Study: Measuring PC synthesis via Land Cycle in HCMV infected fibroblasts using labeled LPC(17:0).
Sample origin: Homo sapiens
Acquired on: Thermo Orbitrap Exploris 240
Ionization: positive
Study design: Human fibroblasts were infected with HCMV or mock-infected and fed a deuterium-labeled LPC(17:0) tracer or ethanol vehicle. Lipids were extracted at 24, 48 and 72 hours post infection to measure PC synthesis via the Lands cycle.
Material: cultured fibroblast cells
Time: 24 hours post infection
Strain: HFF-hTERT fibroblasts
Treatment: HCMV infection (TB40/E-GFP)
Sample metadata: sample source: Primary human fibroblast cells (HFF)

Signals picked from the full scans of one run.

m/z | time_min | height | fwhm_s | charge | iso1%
413.2662 | 1.78 | 9.2e4 | 25 | - | -
370.2952 | 1.78 | 7.8e4 | 20 | - | -
483.2717 | 1.78 | 7.4e4 | 24 | - | -
928.4442 | 1.78 | 6.8e4 | 15 | - | -
578.6969 | 1.78 | 6.2e4 | 12 | - | -
436.6877 | 1.78 | 5.5e4 | 23 | - | -
367.2690 | 1.80 | 5.0e5 | 23 | - | -
384.2956 | 1.80 | 4.3e5 | 21 | - | -
486.3635 | 1.80 | 2.2e5 | 21 | - | -
428.3216 | 1.80 | 1.2e5 | 20 | - | -
261.1096 | 1.81 | 2.2e5 | 11 | - | -
250.1777 | 1.81 | 1.3e5 | 11 | - | -
209.1171 | 1.81 | 7.3e4 | 10 | - | -
346.9736 | 1.81 | 5.9e4 | 26 | - | -
241.1046 | 1.82 | 9.9e4 | 18 | - | -
382.7668 | 1.82 | 7.2e4 | 25 | - | -
712.6745 | 1.82 | 6.3e4 | 18 | - | -
505.3345 | 1.84 | 3.8e5 | 12 | - | -
381.1672 | 1.84 | 6.4e4 | 22 | - | -
423.2142 | 1.85 | 1.3e5 | 23 | - | -
544.4053 | 1.85 | 1.3e5 | 21 | - | -
544.3862 | 1.85 | 8.0e4 | 7 | - | -
486.3442 | 1.88 | 6.6e4 | 11 | - | -
440.2120 | 1.89 | 2.4e5 | 7 | 1 | 43
441.2246 | 1.89 | 1.7e5 | 21 | - | -
277.1772 | 1.89 | 1.2e5 | 12 | - | -
506.3378 | 1.89 | 1.1e5 | 9 | - | -
243.0758 | 1.89 | 7.7e4 | 7 | - | -
349.1233 | 1.92 | 8.5e4 | 22 | - | -
247.1071 | 1.92 | 6.8e4 | 12 | - | -
274.2739 | 1.93 | 1.7e5 | 5 | - | -
277.1798 | 1.93 | 1.2e5 | 7 | - | -
317.1721 | 1.93 | 1.1e5 | 4 | - | -
299.1615 | 1.93 | 9.8e4 | 3 | - | -
819.3618 | 1.93 | 7.2e4 | 25 | - | -
484.2692 | 1.95 | 1.2e5 | 5 | - | -
311.1852 | 1.95 | 9.0e4 | 7 | - | -
271.0787 | 1.95 | 6.5e4 | 16 | - | -
429.1179 | 1.95 | 6.3e4 | 13 | - | -
716.4690 | 1.96 | 1.0e5 | 15 | - | -
